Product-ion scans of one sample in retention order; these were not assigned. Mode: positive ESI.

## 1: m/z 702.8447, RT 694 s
MZ,INTENSITY
159.042,0.309
177.064,0.033
227.060,0.786
228.067,0.033
229.069,0.048
295.085,0.100
295.202,0.035
363.102,0.343
364.106,0.032
408.945,0.034
421.815,0.037
431.123,1.000
432.125,0.043
433.129,0.083
499.141,0.372
500.143,0.047
503.119,0.038
537.758,0.037
567.164,0.423
568.172,0.042
569.166,0.033
629.971,0.033
635.185,0.135
659.235,0.036
668.663,0.034
684.425,0.038
700.698,0.038
701.192,0.039

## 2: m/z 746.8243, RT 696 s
MZ,INTENSITY
159.047,0.085
201.052,0.105
227.062,0.203
240.248,0.068
263.252,0.066
269.100,0.062
271.121,0.059
285.005,0.058
318.055,0.070
319.338,0.061
321.123,0.058
363.097,0.063
385.276,0.074
431.121,0.096
441.503,0.059
456.810,0.059
459.375,0.066
489.482,0.083
545.427,0.059
606.662,0.061
653.624,0.072
683.766,0.061
693.694,0.070
709.723,1.000
710.727,0.220
710.805,0.058
711.728,0.168
744.017,0.068

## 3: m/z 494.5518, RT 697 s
MZ,INTENSITY
159.041,0.407
172.202,0.133
227.060,1.000
245.166,0.145
287.135,0.148
358.067,0.110
363.106,0.133
381.376,0.117
421.090,0.164
428.938,0.158
431.120,0.085
492.577,0.129
492.726,0.082
492.782,0.215

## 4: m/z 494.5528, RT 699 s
MZ,INTENSITY
91.006,0.087
157.023,0.074
159.003,0.175
162.985,0.078
203.956,0.082
213.090,0.082
227.007,1.000
228.285,0.099
261.056,0.103
295.011,0.060
357.234,0.058
363.013,0.123
405.331,0.082
419.418,0.076
420.981,0.080
427.257,0.082
431.014,0.076
452.280,0.070
453.225,0.087
469.704,0.103
480.347,0.070
483.318,0.070
488.949,0.089
491.491,0.076
492.669,0.223
493.022,0.048

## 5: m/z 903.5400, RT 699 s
MZ,INTENSITY
159.001,0.200
227.006,1.000
295.010,0.186
363.013,0.219
431.019,0.191
432.337,0.058
433.029,0.056
499.022,0.169
530.878,0.067
531.354,0.077
537.379,0.058
565.403,0.081
567.026,0.077
587.432,0.065
589.385,0.169
591.396,0.077
593.406,0.074
635.028,0.274
636.030,0.086
703.037,0.310
771.035,0.201
788.698,0.064
840.061,0.063
845.748,0.059
901.446,0.059
901.756,0.109
901.895,0.090
902.020,0.063

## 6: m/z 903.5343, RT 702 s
MZ,INTENSITY
71.994,0.077
159.002,0.112
227.003,1.000
249.086,0.110
259.196,0.076
283.335,0.074
363.010,0.458
431.015,0.198
462.357,0.076
496.417,0.083
499.010,0.195
529.362,0.116
561.378,0.116
575.400,0.121
589.382,0.175
593.421,0.074
613.382,0.093
635.025,0.399
636.025,0.127
697.261,0.076
703.029,0.184
760.631,0.083
771.034,0.395
837.639,0.091
900.755,0.090
900.838,0.085
900.951,0.097
901.763,0.156

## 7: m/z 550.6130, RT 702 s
MZ,INTENSITY
282.071,0.458
293.252,0.436
315.251,0.553
329.323,0.447
339.328,0.468
353.319,0.447
357.090,0.436
359.248,0.468
373.378,0.468
377.362,0.638
417.343,0.415
466.471,0.436
475.409,0.468
519.466,0.575
546.974,0.458
547.006,0.436
547.531,0.542
548.072,0.766
548.217,0.617
548.404,0.692
548.458,1.000
548.571,0.415
548.734,0.532

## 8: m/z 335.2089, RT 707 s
MZ,INTENSITY
119.091,0.330
158.959,0.220
167.065,0.249
224.046,0.220
240.270,0.277
284.994,0.237
295.164,0.208
303.150,0.220
308.888,0.214
332.330,0.341
333.146,0.497
333.207,0.197
333.282,0.520
333.340,1.000

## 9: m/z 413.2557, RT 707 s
MZ,INTENSITY
107.100,0.115
171.024,0.189
189.035,0.113
276.179,0.100
283.293,0.157
297.307,0.169
301.176,0.823
301.246,0.201
302.172,0.207
335.312,0.115
343.166,0.207
369.289,0.102
371.201,1.000
372.206,0.155
373.204,0.131
396.463,0.239
397.463,0.171
401.025,0.102
410.225,0.104
410.299,0.199
410.799,0.191
410.935,0.104
411.130,0.187
411.249,0.181
411.293,0.187
411.350,0.512

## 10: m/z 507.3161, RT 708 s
MZ,INTENSITY
116.121,0.280
162.963,0.315
185.912,0.287
200.219,0.308
226.975,0.308
241.053,0.287
256.291,1.000
281.147,0.343
284.324,0.602
302.216,0.364
326.981,0.357
335.254,0.406
354.409,0.287
371.200,0.573
405.241,0.371
441.350,0.434
442.346,0.629
449.789,0.385
466.004,0.420
469.404,0.280
489.310,0.287
489.821,0.280
500.095,0.364
504.384,0.329
504.559,0.490
504.811,0.413
505.424,0.280
505.546,0.350

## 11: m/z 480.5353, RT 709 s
MZ,INTENSITY
158.903,0.343
158.982,0.590
226.975,0.486
228.261,0.305
241.290,0.343
256.292,0.695
271.318,0.343
312.362,0.371
388.892,0.343
441.346,1.000
441.402,0.381
442.345,0.381
447.107,0.390
477.537,0.590
477.568,0.371
478.536,0.438

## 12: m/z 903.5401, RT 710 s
MZ,INTENSITY
158.977,0.101
174.961,0.068
175.045,0.063
175.137,0.072
226.975,1.000
294.964,0.090
362.964,0.210
430.960,0.324
441.347,0.080
498.957,0.080
521.305,0.063
562.311,0.066
566.950,0.222
567.953,0.099
575.326,0.118
578.335,0.066
581.345,0.075
589.314,0.114
590.314,0.160
593.334,0.071
634.944,0.446
696.992,0.065
702.933,0.206
731.568,0.061
770.934,0.227
885.643,0.115
901.639,0.128
901.785,0.085

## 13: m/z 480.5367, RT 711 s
MZ,INTENSITY
145.034,0.261
159.005,0.273
227.005,0.200
228.291,1.000
303.931,0.254
411.196,0.261
441.399,0.466
442.398,0.194
446.285,0.182
477.551,0.230
478.521,0.236

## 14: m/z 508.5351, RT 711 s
MZ,INTENSITY
144.170,0.308
227.013,1.000
256.324,0.462
363.012,0.436
376.218,0.316
381.705,0.350
441.404,0.342
441.484,0.325
442.408,0.607
448.003,0.427
491.652,0.376
505.461,0.581
505.662,0.376
506.696,0.564
506.881,0.308

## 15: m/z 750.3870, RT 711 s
MZ,INTENSITY
135.147,0.040
183.109,0.043
207.158,0.038
227.006,0.103
343.307,0.033
412.428,0.036
425.440,0.034
431.023,0.040
442.417,0.034
501.477,0.035
535.651,0.040
685.592,0.034
693.515,0.060
694.516,0.051
694.867,0.034
695.521,0.051
707.422,0.036
709.551,1.000
709.683,0.036
710.558,0.267
711.552,0.471
712.561,0.072
713.549,0.050
714.567,0.036
746.970,0.035
747.026,0.044
747.790,0.039
748.028,0.074

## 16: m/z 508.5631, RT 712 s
MZ,INTENSITY
151.103,0.706
159.041,0.780
179.075,0.574
227.060,1.000
228.064,0.588
305.037,0.544
435.126,0.941
439.347,0.632
472.689,0.529
505.762,0.632
506.054,0.647
506.363,0.544
506.784,0.853
506.923,0.839

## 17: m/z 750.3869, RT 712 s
MZ,INTENSITY
91.021,0.072
146.186,0.072
159.039,0.063
205.184,0.171
227.059,0.243
295.088,0.067
305.315,0.072
319.383,0.114
383.375,0.061
447.109,0.061
465.471,0.074
549.732,0.063
583.791,0.075
615.866,0.071
637.611,0.080
685.740,0.063
693.684,0.193
694.687,0.091
697.684,0.069
703.179,0.061
708.183,0.069
709.497,0.075
709.727,1.000
710.733,0.527
711.727,0.632
712.725,0.230
713.735,0.118
747.221,0.157

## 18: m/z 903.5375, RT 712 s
MZ,INTENSITY
159.042,0.089
227.062,1.000
363.103,0.261
431.119,0.155
435.325,0.043
499.146,0.099
502.152,0.048
519.488,0.043
529.487,0.043
534.496,0.041
563.537,0.041
564.548,0.042
567.162,0.143
576.545,0.048
583.565,0.052
590.263,0.052
593.585,0.057
625.157,0.043
625.563,0.046
635.183,0.153
703.205,0.173
771.225,0.214
805.727,0.045
839.236,0.055
841.939,0.044
886.096,0.046
888.011,0.057
901.993,0.153

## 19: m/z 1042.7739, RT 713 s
MZ,INTENSITY
159.044,0.108
159.915,0.099
227.060,1.000
295.086,0.157
318.392,0.105
363.100,0.789
363.152,0.116
364.107,0.099
367.089,0.110
431.125,0.647
449.413,0.103
494.808,0.099
499.144,0.239
567.166,0.120
567.203,0.163
629.246,0.112
635.180,0.174
643.787,0.099
703.223,0.174
735.900,0.163
771.229,0.256
839.234,0.200
868.245,0.114
873.245,0.120
907.278,0.178
908.263,0.097
942.785,0.095
975.277,0.168

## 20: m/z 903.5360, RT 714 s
MZ,INTENSITY
159.040,0.128
227.060,1.000
246.103,0.057
295.084,0.084
363.100,0.228
431.122,0.210
491.099,0.063
499.134,0.133
523.168,0.053
533.528,0.063
567.165,0.143
575.543,0.062
589.528,0.078
603.125,0.062
625.558,0.071
626.557,0.099
631.530,0.057
635.177,0.375
676.648,0.052
703.203,0.350
704.204,0.096
771.224,0.159
772.246,0.061
800.736,0.052
839.239,0.100
864.682,0.055
901.212,0.055
901.979,0.067

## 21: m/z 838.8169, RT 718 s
MZ,INTENSITY
118.850,0.072
158.961,0.204
226.952,1.000
231.122,0.056
294.938,0.066
297.020,0.061
301.224,0.058
362.920,0.304
364.917,0.065
407.256,0.063
430.919,0.344
431.913,0.123
433.936,0.078
498.907,0.085
563.471,0.070
565.172,0.061
566.886,0.277
586.261,0.065
634.878,0.441
635.878,0.083
658.508,0.062
697.508,0.062
702.868,0.185
702.928,0.058
732.552,0.056
770.857,0.090
804.822,0.069
836.816,0.065

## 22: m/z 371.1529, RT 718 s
MZ,INTENSITY
86.095,0.092
106.081,0.096
112.120,0.100
113.132,0.071
179.124,0.088
189.042,0.112
215.188,0.088
255.233,0.138
268.274,0.084
269.268,0.122
282.277,0.063
283.260,0.083
301.211,0.244
302.177,0.071
324.327,0.279
325.335,0.295
326.334,0.090
329.234,0.065
331.134,0.086
355.384,0.083
366.988,0.077
368.423,0.507
369.150,0.069
369.235,0.096
369.293,0.405
369.339,0.083
369.382,1.000
369.432,0.401

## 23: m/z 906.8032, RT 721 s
MZ,INTENSITY
226.952,1.000
227.953,0.070
242.935,0.054
294.941,0.102
362.929,0.454
430.915,0.244
437.094,0.055
441.300,0.070
492.218,0.055
498.903,0.131
505.230,0.055
520.249,0.121
570.254,0.065
625.306,0.067
633.280,0.058
634.879,0.335
635.875,0.094
661.307,0.103
676.917,0.058
702.866,0.224
703.874,0.054
733.853,0.055
770.854,0.210
826.510,0.058
838.838,0.105
845.599,0.062
903.559,0.168
904.568,0.142

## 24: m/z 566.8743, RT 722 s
MZ,INTENSITY
90.970,0.078
157.031,0.063
158.920,0.503
160.925,0.064
166.047,0.081
177.038,0.061
180.048,0.061
226.888,0.873
227.154,0.058
227.896,0.061
246.962,0.076
258.957,0.070
267.894,0.067
282.241,0.060
294.857,0.624
362.823,1.000
363.737,0.079
363.821,0.100
386.819,0.067
430.794,0.427
431.790,0.060
431.816,0.082
498.767,0.124
520.430,0.069
533.196,0.084
552.292,0.070
564.458,0.087
564.684,0.060

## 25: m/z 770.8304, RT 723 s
MZ,INTENSITY
158.877,0.137
226.826,1.000
227.831,0.054
230.800,0.035
242.795,0.041
262.973,0.034
265.102,0.037
294.778,0.086
303.069,0.035
362.726,0.373
363.728,0.034
364.729,0.049
380.850,0.036
430.676,0.613
431.676,0.040
496.655,0.041
509.177,0.034
516.621,0.034
563.178,0.034
566.577,0.382
567.578,0.123
569.077,0.033
634.527,0.336
637.621,0.033
702.479,0.137
703.477,0.050
704.474,0.066
769.292,0.037

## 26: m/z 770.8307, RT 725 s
MZ,INTENSITY
158.876,0.230
163.998,0.040
226.827,1.000
228.831,0.041
235.001,0.046
294.775,0.083
341.036,0.039
354.966,0.039
362.726,0.467
363.736,0.057
420.676,0.043
425.958,0.046
430.675,0.726
431.676,0.039
455.763,0.056
456.932,0.039
499.450,0.048
566.575,0.466
567.576,0.055
630.768,0.041
634.522,0.390
635.524,0.082
702.229,0.049
702.482,0.148
704.490,0.041
708.110,0.042
767.289,0.043
769.233,0.044

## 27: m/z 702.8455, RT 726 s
MZ,INTENSITY
158.876,0.153
159.885,0.029
184.785,0.021
193.860,0.021
226.828,0.521
242.798,0.021
254.006,0.025
265.820,0.021
294.776,0.081
298.969,0.027
344.991,0.024
362.725,0.238
363.727,0.029
364.728,0.030
407.036,0.021
430.678,1.000
430.752,0.023
431.680,0.098
431.773,0.025
466.279,0.022
566.577,0.158
567.574,0.021
633.076,0.024
634.523,0.062
679.476,0.021
700.255,0.029
701.168,0.020
701.307,0.031

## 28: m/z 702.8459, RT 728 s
MZ,INTENSITY
90.949,0.029
158.920,0.299
226.889,0.749
227.888,0.031
279.087,0.031
285.894,0.030
294.855,0.129
322.078,0.028
362.828,0.320
363.833,0.056
364.823,0.042
430.795,1.000
430.873,0.036
430.912,0.027
431.797,0.108
432.804,0.058
466.440,0.030
498.764,0.304
499.769,0.042
502.740,0.031
566.734,0.203
566.844,0.034
567.734,0.038
568.733,0.051
568.786,0.040
568.842,0.029
569.233,0.037
634.701,0.043

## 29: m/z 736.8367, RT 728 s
MZ,INTENSITY
153.101,0.072
158.920,0.124
182.962,0.085
185.025,0.068
190.871,0.058
226.890,1.000
228.892,0.058
242.863,0.072
311.849,0.077
362.824,0.241
362.865,0.063
363.852,0.072
379.799,0.061
395.086,0.058
430.795,0.284
441.234,0.094
459.089,0.063
494.428,0.058
498.768,0.094
532.857,0.062
566.735,0.377
636.694,0.056
668.660,0.061
702.682,0.094
728.644,0.068
734.377,0.059
734.517,0.075
735.288,0.172

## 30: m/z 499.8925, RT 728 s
MZ,INTENSITY
90.952,0.043
132.886,0.032
158.919,0.160
224.115,0.032
226.889,1.000
227.886,0.058
230.869,0.025
235.063,0.032
252.806,0.035
254.221,0.053
294.859,0.112
320.775,0.031
324.776,0.032
362.827,0.302
363.834,0.030
364.836,0.035
366.944,0.033
430.806,0.031
496.427,0.034
496.488,0.028
496.687,0.032
497.126,0.031
497.330,0.028
497.409,0.041
497.438,0.031

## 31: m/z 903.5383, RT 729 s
MZ,INTENSITY
158.919,0.192
226.890,0.911
362.829,0.394
430.799,0.302
459.090,0.114
474.133,0.131
487.119,0.157
515.106,0.390
516.106,0.218
519.106,0.192
520.093,0.129
521.120,0.130
575.108,0.987
576.112,0.476
577.121,0.114
593.112,0.197
634.706,0.356
660.113,0.173
661.120,1.000
662.130,0.511
663.121,0.264
702.690,0.104
770.649,0.403
826.306,0.130
838.609,0.175
839.613,0.100
886.320,0.107
901.282,0.104

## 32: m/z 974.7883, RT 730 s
MZ,INTENSITY
158.923,0.204
226.889,1.000
227.896,0.093
228.896,0.079
243.148,0.093
251.066,0.091
294.858,0.156
324.190,0.097
362.827,0.685
364.864,0.084
430.797,0.382
434.768,0.097
480.396,0.086
498.757,0.124
522.443,0.082
566.740,0.326
579.171,0.084
634.699,0.133
702.677,0.421
703.672,0.131
704.660,0.125
725.263,0.090
770.639,0.179
819.081,0.090
838.609,0.428
840.627,0.100
860.042,0.084
888.509,0.097

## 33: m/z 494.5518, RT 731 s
MZ,INTENSITY
114.887,0.014
158.960,0.028
161.091,0.012
221.905,0.011
226.245,0.014
226.947,0.152
242.244,0.027
242.921,0.012
243.250,0.021
255.274,0.012
270.274,0.026
270.305,0.019
284.294,0.017
294.937,0.019
328.367,0.014
340.355,0.011
358.144,0.014
362.922,0.034
364.234,0.012
408.853,0.013
424.732,0.012
426.435,0.012
430.948,0.017
458.317,0.014
465.293,0.012
492.545,0.026
492.812,0.022
494.557,1.000

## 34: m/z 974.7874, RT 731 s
MZ,INTENSITY
151.140,0.058
158.961,0.185
226.947,1.000
227.949,0.057
294.934,0.094
362.920,0.489
362.993,0.060
363.917,0.087
364.933,0.085
430.906,0.451
431.915,0.099
480.536,0.107
494.513,0.057
498.891,0.168
500.892,0.058
566.878,0.131
634.867,0.084
661.497,0.066
702.847,0.185
770.845,0.104
771.841,0.113
804.822,0.069
838.818,0.208
839.821,0.062
840.813,0.057
872.802,0.062
906.805,0.159
907.324,0.057

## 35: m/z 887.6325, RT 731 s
MZ,INTENSITY
158.959,0.157
198.954,0.087
226.949,0.262
294.938,0.150
307.143,0.080
363.934,0.096
430.906,0.091
463.273,0.078
466.520,0.087
467.535,0.130
498.894,0.144
541.196,0.080
550.256,0.100
566.990,0.093
591.257,0.087
607.063,0.093
608.268,0.187
609.214,0.080
682.480,0.080
775.507,0.109
775.553,0.103
776.507,0.102
818.814,0.080
822.966,0.127
872.202,0.091
884.652,0.094
885.644,0.107
887.644,1.000

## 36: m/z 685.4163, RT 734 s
MZ,INTENSITY
159.003,0.375
196.151,0.154
201.018,0.154
207.163,0.142
227.006,1.000
235.187,0.118
244.995,0.172
263.183,0.133
269.266,0.121
311.367,0.124
352.985,0.121
363.009,0.154
396.392,0.121
406.478,0.127
431.014,0.154
432.031,0.133
499.016,0.236
520.709,0.157
595.999,0.157
615.638,0.175
616.648,0.163
621.673,0.172
636.033,0.160
643.206,0.145
650.553,0.151
682.781,0.172
682.885,0.124
683.717,0.133

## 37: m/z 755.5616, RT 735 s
MZ,INTENSITY
107.993,0.066
201.007,0.064
227.006,0.414
295.009,0.099
319.301,0.112
339.327,0.064
363.018,0.120
385.400,0.064
397.405,0.209
405.103,0.068
412.431,0.069
431.014,0.126
542.026,0.068
573.402,0.072
583.633,0.065
655.470,0.093
672.599,0.065
694.522,0.081
695.506,0.110
701.218,0.075
709.542,0.072
709.729,0.076
710.554,0.384
711.553,1.000
712.555,0.715
713.550,0.106
714.564,0.083
714.599,0.065

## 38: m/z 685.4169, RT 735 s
MZ,INTENSITY
159.018,0.431
191.994,0.274
227.029,1.000
239.181,0.301
269.036,0.288
279.077,0.274
337.044,0.329
363.053,0.431
365.438,0.267
391.439,0.356
431.072,0.274
465.384,0.281
491.459,0.315
499.110,0.281
539.028,0.308
557.180,0.288
570.585,0.404
609.105,0.288
615.709,0.534
621.752,0.301
651.173,0.356
651.637,0.425
666.550,0.301
682.669,0.308
682.833,0.315
682.978,0.301
683.790,0.404
683.864,0.418

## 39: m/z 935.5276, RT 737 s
MZ,INTENSITY
226.975,0.796
277.170,0.175
294.979,0.181
362.969,0.522
430.961,0.206
448.267,0.195
465.282,0.161
476.306,0.164
476.344,0.167
498.963,0.223
503.302,0.404
504.306,0.458
505.303,0.232
519.320,0.161
534.317,0.353
535.316,0.260
537.302,0.172
551.324,0.313
552.288,0.302
579.324,1.000
580.322,0.395
625.333,0.248
634.953,0.189
667.347,0.169
702.943,0.175
890.372,0.161
931.901,0.172
932.741,0.192

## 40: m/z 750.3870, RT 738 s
MZ,INTENSITY
693.350,0.032
709.382,1.000
710.386,0.434
711.382,0.464
712.382,0.187
713.386,0.047

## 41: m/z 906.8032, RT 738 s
MZ,INTENSITY
158.963,0.133
226.951,1.000
228.962,0.052
293.981,0.051
294.935,0.091
362.928,0.158
430.914,0.178
460.229,0.053
473.229,0.063
498.907,0.058
503.244,0.049
515.241,0.079
515.308,0.048
516.242,0.085
519.237,0.070
539.262,0.048
565.255,0.051
566.892,0.065
575.266,0.197
576.267,0.083
577.264,0.060
634.879,0.182
661.298,0.221
662.300,0.174
702.868,0.231
770.862,0.098
903.562,0.158
904.567,0.115

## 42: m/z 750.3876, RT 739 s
MZ,INTENSITY
693.346,0.030
709.378,1.000
710.381,0.442
711.377,0.490
712.379,0.175
713.380,0.040

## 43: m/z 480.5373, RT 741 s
MZ,INTENSITY
141.997,0.376
256.321,0.357
261.846,0.347
277.002,0.485
280.262,0.634
298.976,0.416
311.239,0.426
366.987,0.376
441.406,1.000
442.406,0.366
478.565,0.555

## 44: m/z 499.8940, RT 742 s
MZ,INTENSITY
91.000,0.047
139.127,0.034
159.000,0.216
227.004,1.000
228.008,0.148
229.013,0.095
295.005,0.025
296.013,0.035
320.932,0.027
324.253,0.030
363.009,0.157
365.022,0.033
382.002,0.030
386.982,0.028
431.009,0.055
431.156,0.033
432.018,0.031
459.405,0.031
466.931,0.033
495.695,0.032
496.297,0.034
496.439,0.029
496.693,0.135
496.927,0.030
497.518,0.035
497.688,0.042

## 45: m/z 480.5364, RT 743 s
MZ,INTENSITY
159.058,0.288
244.054,0.303
315.310,0.326
323.304,0.326
346.064,0.280
349.129,0.280
377.311,0.288
434.836,0.356
441.504,1.000
442.533,0.280
477.585,0.364
477.732,0.295
478.464,0.273
478.734,0.318
478.776,0.500

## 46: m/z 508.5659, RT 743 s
MZ,INTENSITY
159.035,0.543
171.147,0.642
184.977,0.518
263.249,0.568
353.278,0.518
357.369,0.494
363.101,0.518
431.121,1.000
438.397,0.518
441.518,0.716
449.116,0.469
499.149,0.543
505.481,0.556
506.770,0.518
506.807,0.951
508.568,0.518

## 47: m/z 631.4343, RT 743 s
MZ,INTENSITY
159.040,0.758
160.049,0.077
160.979,0.070
227.060,1.000
235.243,0.058
252.995,0.065
262.307,0.056
272.039,0.077
295.080,0.187
331.140,0.059
355.073,0.077
357.372,0.079
363.100,0.783
364.096,0.100
426.096,0.067
431.121,0.735
432.121,0.056
461.502,0.048
499.139,0.355
530.781,0.056
560.794,0.061
563.737,0.125
564.737,0.097
567.152,0.058
567.551,0.053
596.651,0.062
626.151,0.045
628.889,0.053

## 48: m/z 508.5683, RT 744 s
MZ,INTENSITY
135.116,0.819
159.048,0.639
227.059,0.583
232.239,0.486
235.247,0.528
256.258,0.514
299.063,0.625
313.060,0.556
340.689,0.597
371.347,0.611
441.504,1.000
442.521,0.528
443.431,0.500
443.510,0.639
492.757,0.542
505.755,0.653
506.769,0.917

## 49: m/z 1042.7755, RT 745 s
MZ,INTENSITY
159.041,0.117
227.061,1.000
227.105,0.068
295.077,0.083
360.354,0.071
363.102,0.482
364.102,0.067
377.410,0.078
431.121,0.515
457.387,0.076
480.733,0.078
489.406,0.070
494.812,0.099
499.139,0.227
522.857,0.081
601.669,0.068
635.189,0.067
697.403,0.068
703.196,0.177
704.460,0.070
762.942,0.075
771.233,0.102
839.246,0.143
840.244,0.125
907.272,0.239
974.205,0.073
975.275,0.084
975.791,0.075

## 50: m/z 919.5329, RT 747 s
MZ,INTENSITY
159.039,0.446
227.061,0.562
363.107,0.523
431.121,0.372
448.429,0.306
452.436,0.318
476.479,0.287
477.496,0.515
499.129,0.372
503.484,0.318
505.501,0.345
506.508,0.512
519.532,0.357
534.511,0.547
535.485,0.426
535.532,0.492
536.500,0.368
536.532,0.302
549.525,0.302
550.526,0.345
562.542,0.287
563.542,0.988
569.487,0.430
578.565,1.000
579.567,0.481
605.565,0.302
622.577,0.403
651.594,0.337

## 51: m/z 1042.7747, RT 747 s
MZ,INTENSITY
159.041,0.126
175.024,0.075
227.060,1.000
363.099,0.415
365.100,0.158
366.105,0.110
421.098,0.071
431.124,0.520
431.175,0.071
432.120,0.111
494.802,0.161
499.144,0.256
522.866,0.073
567.154,0.169
635.182,0.083
647.884,0.076
664.776,0.086
687.918,0.071
703.243,0.100
705.220,0.071
771.224,0.136
839.234,0.331
872.179,0.075
907.262,0.261
907.530,0.085
908.276,0.091
975.281,0.191
997.419,0.086

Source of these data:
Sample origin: Cyanobacteria
MS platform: maXis
Preparation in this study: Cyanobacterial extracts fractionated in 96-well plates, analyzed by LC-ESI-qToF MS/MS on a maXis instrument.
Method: LC-ESI-qToF MS/MS, maXis
Title: Cyanobacteria
